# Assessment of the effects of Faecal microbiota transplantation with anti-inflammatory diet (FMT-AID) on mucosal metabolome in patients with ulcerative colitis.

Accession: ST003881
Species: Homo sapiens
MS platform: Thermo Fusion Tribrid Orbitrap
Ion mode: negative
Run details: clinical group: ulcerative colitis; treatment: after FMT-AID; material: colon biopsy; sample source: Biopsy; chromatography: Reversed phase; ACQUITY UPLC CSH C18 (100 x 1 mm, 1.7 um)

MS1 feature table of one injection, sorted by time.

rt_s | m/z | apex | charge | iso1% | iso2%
265 | 180.0660 | 2.5e4 | - | - | -
265 | 496.0543 | 2.4e4 | - | - | -
265 | 319.0147 | 2.4e4 | - | - | -
265 | 538.0522 | 2.3e4 | - | - | -
265 | 282.9704 | 1.6e4 | - | - | -
265 | 166.9982 | 1.5e4 | - | - | -
265 | 305.9766 | 1.4e4 | - | - | -
265 | 436.0208 | 1.3e4 | - | - | -
265 | 289.9438 | 1.3e4 | - | - | -
265 | 145.0868 | 1.2e4 | - | - | -
265 | 472.9688 | 1.2e4 | - | - | -
265 | 205.0348 | 1.2e4 | - | - | -
265 | 187.0606 | 1.2e4 | - | - | -
265 | 175.0606 | 1.2e4 | - | - | -
265 | 332.9911 | 1.1e4 | - | - | -
265 | 308.0061 | 1.1e4 | - | - | -
265 | 274.1292 | 1.0e4 | - | - | -
266 | 245.1138 | 1.3e5 | - | - | -
266 | 431.0751 | 8.3e4 | - | - | -
266 | 161.0814 | 5.7e4 | - | - | -
266 | 358.9760 | 2.8e4 | - | - | -
266 | 376.9809 | 2.6e4 | - | - | -
266 | 156.0665 | 2.5e4 | - | - | -
266 | 360.9556 | 2.5e4 | - | - | -
266 | 377.9890 | 2.4e4 | - | - | -
266 | 313.9972 | 2.2e4 | - | - | -
266 | 298.9648 | 2.2e4 | - | - | -
266 | 270.1455 | 1.6e4 | - | - | -
266 | 217.1188 | 1.5e4 | - | - | -
266 | 213.1239 | 1.4e4 | - | - | -
266 | 379.9891 | 1.2e4 | - | - | -
266 | 226.9957 | 1.1e4 | - | - | -
266 | 309.0041 | 1.1e4 | - | - | -
268 | 351.0552 | 1.8e5 | 1 | 12 | -
268 | 381.0352 | 3.9e4 | - | - | -
268 | 422.9863 | 3.6e4 | - | - | -
268 | 341.0263 | 3.3e4 | - | - | -
268 | 368.0452 | 2.7e4 | - | - | -
268 | 382.9930 | 2.7e4 | - | - | -
268 | 151.0255 | 2.4e4 | - | - | -
268 | 209.0660 | 1.5e4 | - | - | -
268 | 490.9737 | 1.1e4 | - | - | -
268 | 141.0552 | 1.0e4 | - | - | -
270 | 392.1193 | 1.5e5 | 1 | 17 | -
270 | 120.0664 | 3.1e4 | - | - | -
270 | 346.0634 | 2.4e4 | - | - | -
270 | 446.1410 | 1.5e4 | - | - | -
270 | 154.0505 | 1.3e4 | - | - | -
270 | 165.0551 | 1.2e4 | - | - | -
270 | 125.0240 | 1.0e4 | - | - | -
272 | 274.0928 | 1.2e5 | - | - | -
272 | 300.1810 | 6.6e4 | - | - | -
272 | 123.0086 | 4.7e4 | - | - | -
272 | 414.1988 | 1.7e4 | - | - | -
273 | 148.0614 | 2.0e5 | - | - | -
273 | 296.0994 | 1.7e5 | 1 | 11 | -
273 | 332.0763 | 2.4e4 | - | - | -
273 | 460.1068 | 1.8e4 | - | - | -
275 | 609.1070 | 4.5e4 | - | - | -
275 | 655.1126 | 2.9e4 | - | - | -
275 | 436.1389 | 1.7e4 | - | - | -
275 | 157.8711 | 1.3e4 | - | - | -
277 | 470.2250 | 5.3e4 | - | - | -
277 | 89.0252 | 2.0e4 | - | - | -
277 | 410.1563 | 1.8e4 | - | - | -
277 | 301.1512 | 1.4e4 | - | - | -
277 | 176.0559 | 1.0e4 | - | - | -
279 | 327.1668 | 2.4e4 | - | - | -
279 | 414.2716 | 1.4e4 | - | - | -
280 | 384.0322 | 6.7e4 | - | - | -
280 | 366.1300 | 5.8e4 | - | - | -
280 | 201.1239 | 1.2e4 | - | - | -
280 | 452.0194 | 1.1e4 | - | - | -
280 | 208.9331 | 1.1e4 | - | - | -
282 | 287.0880 | 6.3e4 | - | - | -
282 | 497.1011 | 2.5e4 | - | - | -
282 | 192.0330 | 2.4e4 | - | - | -
282 | 440.2873 | 1.9e4 | - | - | -
282 | 445.5794 | 1.4e4 | - | - | -
282 | 293.1139 | 1.4e4 | - | - | -
282 | 430.0376 | 1.4e4 | - | - | -
282 | 190.0174 | 1.3e4 | - | - | -
282 | 201.1126 | 1.0e4 | - | - | -
284 | 187.1082 | 6.9e4 | - | - | -
284 | 194.0669 | 4.0e4 | - | - | -
284 | 447.1914 | 2.6e4 | - | - | -
284 | 187.8604 | 1.3e4 | - | - | -
284 | 149.0645 | 1.2e4 | - | - | -
284 | 356.8301 | 1.2e4 | - | - | -
284 | 388.1718 | 1.1e4 | - | - | -
286 | 280.8249 | 2.6e4 | - | - | -
286 | 326.1240 | 1.6e4 | - | - | -
286 | 468.6007 | 1.5e4 | - | - | -
286 | 164.0348 | 1.5e4 | - | - | -
286 | 262.0386 | 1.3e4 | - | - | -
286 | 238.8742 | 1.2e4 | - | - | -
286 | 222.9487 | 1.1e4 | - | - | -
286 | 328.0447 | 1.1e4 | - | - | -
287 | 186.9031 | 7.5e4 | - | - | -
287 | 183.8478 | 2.1e4 | - | - | -
287 | 105.0188 | 1.2e4 | - | - | -
287 | 112.0401 | 1.2e4 | - | - | -
289 | 158.0817 | 1.2e5 | - | - | -
289 | 142.9134 | 7.3e4 | - | - | -
289 | 176.8743 | 3.6e4 | - | - | -
289 | 278.8279 | 3.2e4 | - | - | -
289 | 146.9228 | 2.7e4 | - | - | -
289 | 242.8512 | 1.5e4 | - | - | -
289 | 185.8448 | 1.4e4 | - | - | -
289 | 279.1345 | 1.2e4 | - | - | -
291 | 225.0876 | 5.8e4 | - | - | -
291 | 157.8719 | 2.3e4 | - | - | -
291 | 228.8454 | 1.6e4 | - | - | -
291 | 714.1774 | 1.4e4 | - | - | -
291 | 178.8714 | 1.2e4 | - | - | -
291 | 139.0144 | 1.1e4 | - | - | -
291 | 159.8689 | 1.1e4 | - | - | -
292 | 221.0926 | 3.1e4 | - | - | -
292 | 213.0433 | 1.4e4 | - | - | -
292 | 142.9528 | 1.4e4 | - | - | -
292 | 382.0764 | 1.3e4 | - | - | -
292 | 186.0767 | 1.2e4 | - | - | -
292 | 235.0719 | 1.1e4 | - | - | -
294 | 309.1086 | 1.9e5 | - | - | -
294 | 267.0730 | 1.3e5 | - | - | -
294 | 278.1063 | 6.8e4 | - | - | -
294 | 531.3143 | 5.2e4 | - | - | -
294 | 595.1414 | 5.2e4 | - | - | -
294 | 259.1294 | 3.3e4 | - | - | -
294 | 187.0607 | 1.8e4 | - | - | -
294 | 471.1314 | 1.7e4 | - | - | -
294 | 288.8567 | 1.4e4 | - | - | -
294 | 236.8855 | 1.4e4 | - | - | -
294 | 290.8534 | 1.2e4 | - | - | -
294 | 183.9126 | 1.2e4 | - | - | -
294 | 360.0710 | 1.2e4 | - | - | -
294 | 103.0033 | 1.1e4 | - | - | -
294 | 208.9338 | 1.1e4 | - | - | -
294 | 199.8806 | 1.0e4 | - | - | -
296 | 117.0552 | 8.4e4 | - | - | -
296 | 403.1439 | 7.9e4 | 1 | 21 | -
296 | 300.1811 | 4.3e4 | - | - | -
296 | 261.8505 | 3.9e4 | - | - | -
296 | 236.9290 | 3.3e4 | - | - | -
296 | 651.2990 | 2.8e4 | - | - | -
296 | 344.0703 | 1.7e4 | - | - | -
296 | 227.1033 | 1.3e4 | - | - | -
296 | 311.8330 | 1.1e4 | - | - | -
298 | 454.2302 | 6.6e4 | 1 | 25 | -
298 | 245.1138 | 2.5e4 | - | - | -
298 | 345.1775 | 1.9e4 | - | - | -
298 | 182.8961 | 1.1e4 | - | - | -
298 | 218.8166 | 1.1e4 | - | - | -
299 | 197.8074 | 9.7e4 | - | - | -
299 | 195.8103 | 7.8e4 | - | - | -
299 | 155.8736 | 6.1e4 | - | - | -
299 | 199.8045 | 4.8e4 | - | - | -
299 | 207.8362 | 4.6e4 | - | - | -
299 | 205.8391 | 4.1e4 | - | - | -
299 | 162.8386 | 3.7e4 | - | - | -
299 | 219.0770 | 1.6e4 | - | - | -
299 | 209.8333 | 1.5e4 | - | - | -
299 | 170.8703 | 1.4e4 | - | - | -
299 | 220.8136 | 1.3e4 | - | - | -
299 | 164.8356 | 1.1e4 | - | - | -
301 | 611.1355 | 3.6e4 | - | - | -
301 | 277.1190 | 3.6e4 | - | - | -
301 | 530.2729 | 2.7e4 | - | - | -
301 | 244.1298 | 2.1e4 | - | - | -
301 | 291.8645 | 1.6e4 | - | - | -
301 | 275.9181 | 1.5e4 | - | - | -
301 | 549.0874 | 1.3e4 | - | - | -
301 | 153.0188 | 1.2e4 | - | - | -
303 | 318.0281 | 9.0e4 | - | - | -
303 | 88.0400 | 2.5e4 | - | - | -
305 | 387.2244 | 3.6e4 | - | - | -
305 | 601.1410 | 3.0e4 | - | - | -
305 | 708.3209 | 2.8e4 | - | - | -
305 | 207.0869 | 2.6e4 | - | - | -
305 | 417.1233 | 2.3e4 | - | - | -
305 | 329.8379 | 1.4e4 | - | - | -
305 | 224.9208 | 1.0e4 | - | - | -
306 | 204.1236 | 5.9e4 | - | - | -
306 | 366.0216 | 2.8e4 | - | - | -
306 | 288.1561 | 2.6e4 | - | - | -
306 | 444.1173 | 1.8e4 | - | - | -
306 | 125.8727 | 1.7e4 | - | - | -
306 | 295.1270 | 1.2e4 | - | - | -
306 | 83.9305 | 1.1e4 | - | - | -
306 | 127.8698 | 1.0e4 | - | - | -
308 | 257.8187 | 9.5e4 | - | - | -
308 | 219.8449 | 5.8e4 | - | - | -
308 | 265.8505 | 4.7e4 | - | - | -
308 | 160.8415 | 4.4e4 | - | - | -
308 | 259.8157 | 3.3e4 | - | - | -
308 | 155.8651 | 2.1e4 | - | - | -
308 | 121.9436 | 1.8e4 | - | - | -
308 | 148.9492 | 1.5e4 | - | - | -
308 | 233.9463 | 1.3e4 | - | - | -
310 | 255.8216 | 8.3e4 | - | - | -
310 | 352.1033 | 4.9e4 | - | - | -
310 | 98.9388 | 2.1e4 | - | - | -
310 | 365.8829 | 1.4e4 | - | - | -
310 | 248.8995 | 1.3e4 | - | - | -
310 | 439.8878 | 1.2e4 | - | - | -
310 | 219.9307 | 1.1e4 | - | - | -
312 | 129.9359 | 1.3e5 | - | - | -
312 | 727.3993 | 8.5e4 | 1 | 34 | -
312 | 310.1153 | 3.6e4 | - | - | -
312 | 227.8938 | 3.1e4 | - | - | -
312 | 315.8328 | 2.7e4 | - | - | -
312 | 587.0292 | 2.6e4 | - | - | -
312 | 562.1189 | 2.6e4 | - | - | -
312 | 513.1949 | 2.0e4 | - | - | -
312 | 172.8674 | 1.1e4 | - | - | -
312 | 256.8460 | 1.0e4 | - | - | -
313 | 225.8968 | 9.6e4 | - | - | -
313 | 146.9228 | 3.3e4 | - | - | -
313 | 483.2179 | 3.2e4 | - | - | -
313 | 378.9180 | 2.4e4 | - | - | -
313 | 231.8708 | 2.4e4 | - | - | -
313 | 175.0606 | 2.0e4 | - | - | -
313 | 251.1033 | 1.9e4 | - | - | -
313 | 337.0440 | 1.9e4 | - | - | -
313 | 476.0927 | 1.8e4 | - | - | -
313 | 392.1570 | 1.6e4 | - | - | -
313 | 279.8562 | 1.2e4 | - | - | -
313 | 300.9018 | 1.1e4 | - | - | -
315 | 116.9208 | 1.2e5 | - | - | -
315 | 572.1143 | 7.4e4 | 1 | 19 | -
315 | 371.9004 | 5.2e4 | - | - | -
315 | 258.9155 | 5.0e4 | - | - | -
315 | 241.8820 | 4.5e4 | - | - | -
315 | 307.8900 | 3.8e4 | - | - | -
315 | 197.0580 | 2.3e4 | - | - | -
315 | 449.1787 | 1.8e4 | - | - | -
315 | 332.1246 | 1.7e4 | - | - | -
315 | 142.9245 | 1.7e4 | - | - | -
315 | 420.8405 | 1.4e4 | - | - | -
315 | 232.9440 | 1.4e4 | - | - | -
315 | 262.9113 | 1.3e4 | - | - | -
315 | 322.1403 | 1.2e4 | - | - | -
315 | 330.8987 | 1.1e4 | - | - | -
315 | 452.9225 | 1.1e4 | - | - | -
315 | 137.8986 | 1.0e4 | - | - | -
317 | 189.0763 | 9.1e4 | - | - | -
317 | 229.8737 | 6.6e4 | - | - | -
317 | 267.8475 | 3.5e4 | - | - | -
317 | 254.9165 | 2.4e4 | - | - | -
317 | 161.9131 | 1.6e4 | - | - | -
317 | 373.1725 | 1.4e4 | - | - | -
317 | 208.9338 | 1.2e4 | - | - | -
317 | 232.9345 | 1.0e4 | - | - | -
318 | 173.9257 | 1.5e5 | - | - | -
318 | 583.2729 | 8.0e4 | 1 | 29 | -
318 | 215.8680 | 5.8e4 | - | - | -
318 | 119.9071 | 5.7e4 | - | - | -
318 | 275.8792 | 4.4e4 | - | - | -
318 | 211.9175 | 4.2e4 | - | - | -
318 | 143.9323 | 4.0e4 | - | - | -
318 | 376.0661 | 3.9e4 | - | - | -
318 | 217.8650 | 3.7e4 | - | - | -
318 | 153.8681 | 3.6e4 | - | - | -
318 | 135.9015 | 3.5e4 | - | - | -
318 | 394.8902 | 2.3e4 | - | - | -
318 | 309.8695 | 1.6e4 | - | - | -
318 | 201.8887 | 1.6e4 | - | - | -
318 | 275.9056 | 1.4e4 | - | - | -
318 | 335.1357 | 1.3e4 | - | - | -
318 | 330.0762 | 1.2e4 | - | - | -
318 | 174.9510 | 1.1e4 | - | - | -
318 | 218.9818 | 1.1e4 | - | - | -
318 | 124.8942 | 1.1e4 | - | - | -
320 | 129.9753 | 1.2e5 | - | - | -
320 | 163.8969 | 7.2e4 | - | - | -
320 | 119.9466 | 5.4e4 | - | - | -
320 | 101.9409 | 4.5e4 | - | - | -
320 | 221.8419 | 3.8e4 | - | - | -
320 | 134.8644 | 3.6e4 | - | - | -
320 | 353.8955 | 3.1e4 | - | - | -
320 | 180.8991 | 3.1e4 | - | - | -
320 | 201.9056 | 2.9e4 | - | - | -
320 | 628.0555 | 2.8e4 | - | - | -
320 | 134.8656 | 2.4e4 | - | - | -
320 | 165.8939 | 2.4e4 | - | - | -
320 | 238.9311 | 2.1e4 | - | - | -
320 | 524.9386 | 2.0e4 | - | - | -
320 | 345.1776 | 1.9e4 | - | - | -
320 | 277.8763 | 1.8e4 | - | - | -
320 | 237.9072 | 1.7e4 | - | - | -
320 | 130.9361 | 1.6e4 | - | - | -
320 | 222.9494 | 1.5e4 | - | - | -
320 | 232.9142 | 1.4e4 | - | - | -
320 | 466.0518 | 1.4e4 | - | - | -
320 | 421.8828 | 1.3e4 | - | - | -
320 | 122.8937 | 1.3e4 | - | - | -
320 | 327.8587 | 1.2e4 | - | - | -
320 | 203.8858 | 1.1e4 | - | - | -
320 | 157.8624 | 1.0e4 | - | - | -
322 | 132.8674 | 7.5e4 | - | - | -
322 | 221.0927 | 4.8e4 | - | - | -
322 | 101.9334 | 4.2e4 | - | - | -
322 | 197.9019 | 4.0e4 | - | - | -
322 | 325.8616 | 2.9e4 | - | - | -
322 | 257.9132 | 2.7e4 | - | - | -
322 | 375.8774 | 2.6e4 | - | - | -
322 | 136.8627 | 2.3e4 | - | - | -
322 | 346.1616 | 1.9e4 | - | - | -
322 | 121.9042 | 1.9e4 | - | - | -
322 | 213.9146 | 1.7e4 | - | - | -
322 | 317.8298 | 1.5e4 | - | - | -
322 | 306.9187 | 1.4e4 | - | - | -
322 | 100.9256 | 1.4e4 | - | - | -
322 | 259.9333 | 1.2e4 | - | - | -
322 | 199.8989 | 1.2e4 | - | - | -
322 | 410.0465 | 1.2e4 | - | - | -
322 | 289.9335 | 1.2e4 | - | - | -
322 | 162.9332 | 1.1e4 | - | - | -
324 | 99.9254 | 1.2e5 | - | - | -
324 | 303.9130 | 6.1e4 | - | - | -
324 | 176.0382 | 2.9e4 | - | - | -
324 | 443.8647 | 1.2e4 | - | - | -
324 | 215.9213 | 1.1e4 | - | - | -
325 | 185.0426 | 8.5e4 | - | - | -
325 | 199.9777 | 7.4e4 | - | - | -
325 | 202.0328 | 3.1e4 | - | - | -
325 | 177.9026 | 2.5e4 | - | - | -
325 | 316.1509 | 2.5e4 | - | - | -
325 | 261.9779 | 1.7e4 | - | - | -
325 | 117.9246 | 1.3e4 | - | - | -
325 | 175.0138 | 1.3e4 | - | - | -
327 | 171.9464 | 5.0e4 | - | - | -
327 | 612.3471 | 3.3e4 | - | - | -
327 | 511.9798 | 1.9e4 | - | - | -
327 | 174.0015 | 1.6e4 | - | - | -
327 | 590.1250 | 1.5e4 | - | - | -
327 | 158.9405 | 1.2e4 | - | - | -
327 | 112.9873 | 1.1e4 | - | - | -
327 | 208.9347 | 1.0e4 | - | - | -
329 | 339.0570 | 2.1e5 | 1 | 13 | -
329 | 167.0321 | 9.5e4 | - | - | -
329 | 394.0100 | 9.3e4 | - | - | -
329 | 348.0046 | 8.9e4 | - | - | -
329 | 261.0408 | 8.1e4 | - | - | -
329 | 333.0403 | 7.9e4 | - | - | -
329 | 407.1721 | 6.9e4 | - | - | -
329 | 429.1539 | 6.6e4 | - | - | -
329 | 349.0127 | 5.4e4 | - | - | -
329 | 407.0444 | 4.7e4 | - | - | -
329 | 329.0282 | 4.2e4 | - | - | -
329 | 194.9053 | 4.1e4 | - | - | -
329 | 351.0129 | 4.0e4 | - | - | -
329 | 461.9976 | 4.0e4 | - | - | -
329 | 287.0435 | 3.6e4 | - | - | -
329 | 443.9924 | 3.5e4 | - | - | -
329 | 116.9303 | 2.9e4 | - | - | -
329 | 317.0625 | 2.8e4 | - | - | -
329 | 263.0379 | 2.8e4 | - | - | -
329 | 401.0276 | 2.5e4 | - | - | -
329 | 417.0001 | 2.3e4 | - | - | -
329 | 309.1126 | 2.3e4 | - | - | -
329 | 552.0946 | 2.2e4 | - | - | -
329 | 323.0410 | 2.1e4 | - | - | -
329 | 293.0516 | 2.0e4 | - | - | -
329 | 529.9849 | 1.7e4 | - | - | -
329 | 142.9285 | 1.6e4 | - | - | -
329 | 390.0157 | 1.5e4 | - | - | -
329 | 356.0472 | 1.5e4 | - | - | -
329 | 469.0149 | 1.4e4 | - | - | -
329 | 102.9319 | 1.3e4 | - | - | -
329 | 105.0191 | 1.2e4 | - | - | -
329 | 175.0970 | 1.2e4 | - | - | -
331 | 382.1000 | 1.0e5 | 1 | 16 | -
331 | 113.9259 | 7.4e4 | - | - | -
331 | 117.9186 | 4.0e4 | - | - | -
331 | 75.0084 | 1.9e4 | - | - | -
331 | 251.1132 | 1.6e4 | - | - | -
331 | 115.9227 | 1.4e4 | - | - | -
331 | 450.0876 | 1.3e4 | - | - | -
331 | 172.9575 | 1.1e4 | - | - | -
331 | 162.0192 | 1.0e4 | - | - | -
332 | 583.3596 | 4.1e4 | - | - | -
332 | 197.8074 | 3.1e4 | - | - | -
332 | 298.1404 | 2.2e4 | - | - | -
332 | 689.0735 | 1.8e4 | - | - | -
332 | 278.1142 | 1.5e4 | - | - | -
332 | 92.9277 | 1.5e4 | - | - | -
332 | 256.0758 | 1.3e4 | - | - | -
332 | 85.9462 | 1.1e4 | - | - | -
332 | 197.0351 | 1.0e4 | - | - | -
334 | 667.0936 | 9.1e4 | - | - | -
334 | 673.0786 | 7.2e4 | 1 | 20 | -
334 | 326.0464 | 6.7e4 | - | - | -
334 | 513.3401 | 2.7e4 | - | - | -
334 | 256.9547 | 1.9e4 | - | - | -
334 | 143.9349 | 1.6e4 | - | - | -
334 | 309.8559 | 1.4e4 | - | - | -
334 | 535.0378 | 1.4e4 | - | - | -
334 | 262.9114 | 1.3e4 | - | - | -
334 | 423.0017 | 1.3e4 | - | - | -
